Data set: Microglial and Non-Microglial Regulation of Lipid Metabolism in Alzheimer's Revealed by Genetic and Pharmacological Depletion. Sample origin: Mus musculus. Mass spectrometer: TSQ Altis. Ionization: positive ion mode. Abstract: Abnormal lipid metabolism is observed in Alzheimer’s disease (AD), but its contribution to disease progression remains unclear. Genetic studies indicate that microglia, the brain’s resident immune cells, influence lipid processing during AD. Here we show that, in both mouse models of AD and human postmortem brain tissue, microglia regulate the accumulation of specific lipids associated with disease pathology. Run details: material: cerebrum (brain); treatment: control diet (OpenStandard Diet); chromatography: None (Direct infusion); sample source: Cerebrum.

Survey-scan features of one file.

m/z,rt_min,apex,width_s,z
664.5,0.60,2.2e5,31,-
967.6,0.60,2.2e5,21,-
854.0,0.62,4.2e5,10,-
672.9,0.62,2.9e5,7,-
596.7,0.62,2.1e5,15,-
851.7,0.63,2.7e5,47,-
970.5,0.63,2.6e5,6,-
965.8,0.63,2.6e5,22,-
896.9,0.63,2.6e5,11,-
552.8,0.63,2.6e5,8,-
719.9,0.63,2.5e5,21,-
943.0,0.63,2.4e5,23,-
662.9,0.63,2.0e5,16,-
892.5,0.65,6.0e5,7,-
688.5,0.65,4.7e5,287,-
748.2,0.65,3.9e5,10,-
973.8,0.65,2.7e5,275,-
907.9,0.65,2.3e5,27,-
906.2,0.65,2.2e5,12,-
878.9,0.67,3.6e5,20,-
879.8,0.67,3.3e5,17,-
619.6,0.67,3.0e5,290,-
729.2,0.67,2.5e5,10,-
543.5,0.67,2.5e5,12,-
923.2,0.67,2.4e5,11,-
990.8,0.67,2.3e5,22,-
956.6,0.67,2.1e5,23,-
876.0,0.67,2.0e5,16,-
540.3,0.68,4.6e5,8,-
920.7,0.68,3.9e5,5,-
655.5,0.68,3.1e5,276,-
608.4,0.68,2.1e5,21,-
960.7,0.70,3.6e5,10,-
699.6,0.70,3.0e5,279,-
830.1,0.70,2.2e5,6,-
992.9,0.70,2.1e5,18,-
935.4,0.70,2.1e5,278,-
597.2,0.72,4.2e5,15,1
880.7,0.72,2.7e5,15,-
676.0,0.72,2.3e5,261,-
977.8,0.72,2.1e5,11,-
556.9,0.73,5.2e5,4,-
599.8,0.73,2.7e5,7,-
719.0,0.73,2.6e5,11,-
596.1,0.73,2.4e5,13,-
882.7,0.73,2.4e5,299,-
607.6,0.73,2.1e5,11,-
565.9,0.73,2.0e5,12,-
675.5,0.75,4.4e5,11,-
876.9,0.75,4.3e5,13,-
995.7,0.75,3.8e5,275,-
620.4,0.75,3.2e5,278,-
860.2,0.75,2.6e5,7,-
894.6,0.75,2.5e5,269,-
961.8,0.75,2.1e5,24,-
745.6,0.77,4.5e5,275,-
951.8,0.77,3.2e5,15,-
858.0,0.77,3.2e5,16,-
642.3,0.77,2.2e5,285,-
654.9,0.77,2.1e5,34,-
673.3,0.78,7.6e5,23,-
671.5,0.78,5.0e5,10,-
843.5,0.78,3.3e5,12,-
525.6,0.78,2.9e5,9,-
959.4,0.78,2.1e5,10,-
551.6,0.80,2.7e5,13,-
823.5,0.80,2.5e5,6,-
930.5,0.82,2.4e5,18,-
909.5,0.82,2.3e5,269,-
945.4,0.82,2.2e5,26,-
826.9,0.82,2.2e5,8,-
852.3,0.82,2.2e5,39,-
884.3,0.83,2.5e5,19,-
625.8,0.83,2.2e5,9,-
964.4,0.83,2.2e5,6,-
666.0,0.83,2.2e5,6,-
937.8,0.83,2.1e5,21,-
932.5,0.83,2.1e5,26,-
897.9,0.85,3.1e5,7,-
979.8,0.85,2.9e5,286,1
658.0,0.85,2.3e5,14,-
621.7,0.85,2.2e5,9,-
987.7,0.85,2.1e5,42,-
854.8,0.87,3.6e5,9,-
562.5,0.87,2.6e5,15,-
970.1,0.87,2.5e5,6,-
896.8,0.87,2.5e5,10,-
591.1,0.87,2.4e5,13,-
826.2,0.87,2.2e5,5,-
960.4,0.87,2.2e5,268,-
994.8,0.87,2.1e5,276,-
592.0,0.87,2.1e5,7,-
726.6,0.89,3.9e5,297,-
751.4,0.89,3.1e5,9,-
641.3,0.89,3.1e5,269,-
957.8,0.89,2.6e5,322,-
690.5,0.89,2.4e5,274,-
877.6,0.89,2.3e5,355,-
622.5,0.89,2.3e5,274,-
638.8,0.89,2.2e5,7,-
582.3,0.89,2.1e5,8,-
953.1,0.89,2.0e5,259,-
945.8,0.90,5.2e5,6,1
861.2,0.90,2.3e5,14,-
665.4,0.90,2.2e5,293,-
678.5,0.90,2.2e5,264,-
865.9,0.90,2.0e5,260,-
891.7,0.92,4.7e5,254,-
892.7,0.92,4.3e5,9,-
939.7,0.92,2.3e5,12,-
921.9,0.92,2.1e5,251,-
938.2,0.92,2.1e5,14,-
873.1,0.92,2.0e5,248,-
624.8,0.92,2.0e5,10,-
575.5,0.94,1.4e6,6,-
829.5,0.94,4.8e5,252,-
589.1,0.94,2.7e5,9,-
889.1,0.94,2.6e5,9,-
553.7,0.94,2.5e5,15,-
930.9,0.94,2.3e5,273,-
969.9,0.94,2.1e5,259,-
986.0,0.95,4.2e5,8,1
715.1,0.95,2.8e5,248,-
887.5,0.95,2.7e5,5,-
876.5,0.95,2.4e5,258,-
640.9,0.95,2.2e5,249,-
673.0,0.97,6.6e5,249,-
947.8,0.97,4.0e5,3,-
713.1,0.97,2.5e5,250,-
684.6,0.97,2.2e5,285,-
599.8,0.97,2.1e5,5,-
885.8,0.99,3.1e5,268,-
731.1,0.99,3.1e5,250,-
581.6,0.99,3.0e5,8,-
518.4,0.99,2.9e5,15,-
901.7,0.99,2.5e5,266,-
985.3,0.99,2.5e5,268,-
919.7,0.99,2.3e5,304,1
968.5,0.99,2.1e5,266,-
666.5,0.99,2.1e5,262,-
977.6,0.99,2.1e5,259,-
996.7,0.99,2.0e5,287,-
670.6,1.00,8.2e5,245,-
982.5,1.00,3.8e5,251,1
691.1,1.00,2.8e5,264,-
997.8,1.00,2.6e5,267,-
706.7,1.00,2.6e5,266,-
878.4,1.00,2.4e5,254,-
652.9,1.00,2.3e5,247,-
910.2,1.00,2.2e5,273,-
719.0,1.00,2.1e5,254,-
996.2,5.02,3.1e5,251,-
929.9,5.04,2.6e5,271,-
898.1,5.04,2.3e5,247,-
940.6,5.04,2.3e5,267,-
888.6,5.04,2.3e5,271,-
939.1,5.04,2.2e5,281,-
984.0,5.04,2.1e5,272,-
923.6,5.04,2.0e5,260,-
750.7,5.05,9.3e5,4,-
605.5,5.05,8.0e5,247,-
674.9,5.05,3.8e5,7,-
903.3,5.05,3.5e5,4,-
873.6,5.05,2.7e5,265,-
825.8,5.05,2.4e5,252,-
870.3,5.05,2.4e5,250,-
607.1,5.05,2.3e5,5,-
749.8,5.06,3.4e5,256,-
868.4,5.06,2.8e5,254,-
955.8,5.06,2.7e5,264,-
901.1,5.06,2.4e5,260,-
892.2,5.06,2.4e5,254,-
890.7,5.06,2.4e5,290,-
845.9,5.06,2.2e5,249,-
905.4,5.06,2.1e5,253,-
600.7,5.06,2.1e5,5,-
973.3,5.06,2.0e5,247,-
904.6,5.06,2.0e5,268,-
748.2,5.08,4.1e5,6,-
955.1,5.08,3.4e5,6,1
647.1,5.08,3.1e5,248,-
974.2,5.08,2.4e5,253,-
939.9,5.08,2.4e5,14,-
934.0,5.08,2.1e5,4,-
983.3,5.08,2.1e5,17,-
690.0,5.08,2.0e5,248,-
949.3,5.08,2.0e5,26,-
689.2,5.09,2.3e5,4,-
635.1,5.10,5.7e5,4,1
715.4,5.10,3.7e5,12,-
717.3,5.10,2.9e5,5,-
879.4,5.10,2.0e5,251,-
942.7,5.12,2.6e5,275,-
964.7,5.12,2.3e5,276,1
895.1,5.12,2.2e5,270,1
936.9,5.13,2.2e5,9,-
976.2,5.14,2.2e5,259,-
859.2,5.14,2.2e5,252,-
611.6,5.14,2.2e5,7,-
943.0,5.14,2.2e5,250,-
912.3,5.14,2.1e5,6,-
873.1,5.16,2.5e5,11,-
900.0,5.16,2.2e5,9,-
865.6,5.17,3.8e5,19,-
917.1,5.17,2.1e5,10,-
643.0,5.18,4.1e5,3,-
750.3,5.18,4.0e5,9,-
747.8,5.18,3.7e5,10,-
941.3,5.18,3.0e5,8,-
651.2,5.18,2.4e5,267,-
899.3,5.20,3.7e5,11,-
978.8,5.20,2.0e5,300,-
951.1,5.20,2.0e5,8,-
976.7,5.21,3.0e5,259,-
980.6,5.21,2.1e5,42,-
957.2,5.21,2.0e5,8,-
912.8,5.22,5.7e5,3,-
911.8,5.22,3.6e5,263,-
645.3,5.22,3.5e5,12,-
719.6,5.22,3.2e5,20,-
885.4,5.22,2.5e5,9,-
954.1,5.22,2.1e5,14,-
966.2,5.22,2.1e5,37,-
749.4,5.24,9.9e5,7,-
892.5,5.24,4.0e5,12,-
730.8,5.24,2.7e5,6,-
823.2,5.24,2.6e5,10,-
854.1,5.24,2.3e5,15,-
936.5,5.24,2.1e5,10,-
902.3,5.24,2.1e5,7,-
920.1,5.24,2.1e5,7,-
828.7,5.25,4.0e5,306,-
950.6,5.25,2.8e5,11,-
649.2,5.25,2.4e5,22,-
732.2,5.25,2.1e5,6,-
938.8,5.26,2.5e5,16,-
919.2,5.26,2.0e5,266,-
625.3,5.26,2.0e5,7,-
859.6,5.28,5.2e5,4,1
675.0,5.28,2.9e5,6,-
826.5,5.28,2.6e5,27,-
907.9,5.28,2.1e5,36,-
926.6,5.29,2.2e5,285,-
636.7,5.30,5.4e5,4,-
635.5,5.30,3.6e5,18,-
637.2,5.30,3.3e5,19,-
641.5,5.30,2.5e5,26,-
884.0,5.30,2.3e5,11,-
904.5,5.30,2.0e5,12,-
868.2,5.30,2.0e5,24,-
931.9,5.32,2.7e5,9,-
677.5,5.32,2.6e5,45,-
621.4,5.32,2.5e5,22,-
663.0,5.33,6.3e5,6,-
968.4,5.33,3.7e5,5,1
897.9,5.33,3.0e5,14,-
707.7,5.33,2.8e5,9,-
967.6,5.33,2.6e5,14,-
897.2,5.33,2.4e5,10,-
998.1,5.33,2.3e5,14,-
919.7,5.33,2.2e5,14,-
916.3,5.33,2.1e5,5,-
675.9,5.33,2.1e5,8,-
731.7,5.34,6.5e5,6,-
707.4,5.34,2.8e5,19,-
924.1,5.34,2.6e5,6,-
843.3,5.34,2.5e5,5,-
952.7,5.34,2.3e5,22,-
940.7,5.34,2.3e5,32,-
625.6,5.34,2.0e5,23,-
982.0,5.36,2.5e5,19,1
981.0,5.36,2.3e5,9,-
690.5,5.36,2.2e5,19,-
857.7,5.37,7.3e5,6,-
951.5,5.37,2.2e5,5,-
664.1,5.37,2.1e5,8,-
911.3,5.38,4.5e5,10,-
971.5,5.38,2.9e5,6,-
979.1,5.38,2.3e5,7,-
904.1,5.38,2.1e5,8,-
673.2,5.40,8.4e5,7,-
717.1,5.40,2.9e5,8,-
660.2,5.40,2.6e5,9,-
669.4,5.41,1.4e6,4,-
668.5,5.41,2.7e5,9,-
946.1,5.41,2.3e5,22,-
930.6,5.41,2.2e5,18,-
889.5,5.41,2.1e5,14,-
869.8,5.42,3.5e5,297,-
870.7,5.42,3.4e5,32,-
968.9,5.42,3.1e5,19,-
825.6,5.42,2.7e5,14,-
879.5,5.42,2.2e5,18,-
987.3,5.42,2.1e5,22,-
909.7,5.42,2.0e5,42,-
801.7,5.44,1.6e6,3,-
676.4,5.44,2.8e5,22,-
745.3,5.44,2.7e5,6,-
860.9,5.45,3.1e5,3,-
711.3,5.45,3.0e5,14,-
672.8,5.45,2.8e5,13,-
860.0,5.45,2.6e5,8,-
888.3,5.45,2.5e5,11,-
619.2,5.45,2.4e5,18,-
653.0,5.45,2.1e5,12,-
613.4,5.46,1.3e6,3,1
939.6,5.46,5.8e5,8,-
612.4,5.46,3.3e5,9,-
947.8,5.46,2.0e5,38,-
638.5,5.46,2.0e5,31,-
823.6,5.48,6.4e5,14,-
943.0,5.48,4.3e5,8,-
665.9,5.48,2.7e5,14,-
676.0,5.48,2.1e5,10,-
622.4,5.48,2.1e5,17,-
968.4,5.48,2.0e5,7,-
956.7,5.49,2.7e5,12,-
923.7,5.49,2.6e5,26,-
880.5,5.49,2.2e5,17,-
966.7,5.49,2.2e5,38,-
935.7,5.49,2.1e5,39,-
851.2,5.49,2.0e5,6,-
887.6,5.50,5.6e5,5,-
721.1,5.50,2.3e5,18,-
625.2,5.50,2.3e5,30,-
777.4,5.52,4.9e5,7,-
998.8,5.52,4.3e5,6,-
883.6,5.52,2.6e5,20,-
623.6,5.52,2.5e5,18,-
930.3,5.52,2.2e5,26,-
829.2,5.53,2.8e5,9,-
885.3,5.53,2.5e5,9,-
928.7,5.53,2.4e5,74,-
903.2,5.53,2.2e5,10,-
867.7,5.53,2.1e5,12,-
747.5,5.54,6.9e5,24,-
890.4,5.54,4.1e5,20,1
889.3,5.54,2.8e5,19,-
895.2,5.54,2.1e5,16,-
672.4,5.56,5.0e5,6,-
675.5,5.56,4.2e5,8,-
977.5,5.56,3.2e5,12,1
719.1,5.56,2.9e5,11,-
852.3,5.56,2.6e5,29,-
727.0,5.56,2.6e5,21,-
967.2,5.56,2.4e5,10,-
950.2,5.56,2.1e5,21,-
988.6,5.56,2.1e5,22,-
987.7,5.56,2.0e5,31,-
710.6,5.57,1.0e6,7,-
899.0,5.57,5.8e5,4,-
897.7,5.57,5.7e5,7,-
856.7,5.57,4.6e5,329,1
929.7,5.57,2.5e5,48,-
946.2,5.57,2.5e5,14,-
962.8,5.57,2.4e5,18,-
917.4,5.57,2.4e5,5,1
865.3,5.57,2.2e5,7,-
976.9,5.57,2.1e5,14,-
937.9,5.58,4.3e5,6,-
648.7,5.58,2.4e5,8,-
639.2,5.58,2.4e5,51,-
874.7,5.58,2.4e5,22,-
908.5,5.58,2.3e5,6,-
873.2,5.58,2.3e5,7,-
830.7,5.60,9.3e5,3,-
885.8,5.60,3.9e5,47,-
970.0,5.60,3.5e5,18,-
860.6,5.60,2.9e5,10,-
888.6,5.60,2.6e5,34,-
901.5,5.60,2.4e5,22,-
936.2,5.60,2.1e5,29,-
969.7,5.61,2.6e5,11,-
905.1,5.61,2.1e5,12,-
894.0,5.61,2.1e5,14,-
945.4,5.61,2.0e5,5,-
731.6,5.62,6.6e5,18,-
851.7,5.62,5.2e5,11,-
661.3,5.62,2.9e5,20,-
856.3,5.62,2.8e5,10,-
607.6,5.64,3.7e5,3,-
714.4,5.64,2.5e5,29,-
729.2,5.64,2.4e5,15,-
658.0,5.64,2.3e5,9,-
907.4,5.64,2.1e5,8,-
884.7,5.65,2.9e5,38,-
846.3,5.65,2.8e5,12,-
997.8,5.65,2.7e5,65,-
965.8,5.66,3.2e5,12,-
637.5,5.66,2.9e5,51,-
965.1,5.66,2.5e5,17,-
949.7,5.66,2.3e5,336,-
866.8,5.66,2.2e5,22,-
940.2,5.66,2.1e5,13,-
920.1,5.66,2.1e5,13,-
960.1,5.66,2.0e5,6,-
898.6,5.68,6.9e5,3,-
715.4,5.68,4.1e5,12,-
897.9,5.68,3.5e5,15,-
703.7,5.68,2.7e5,17,-
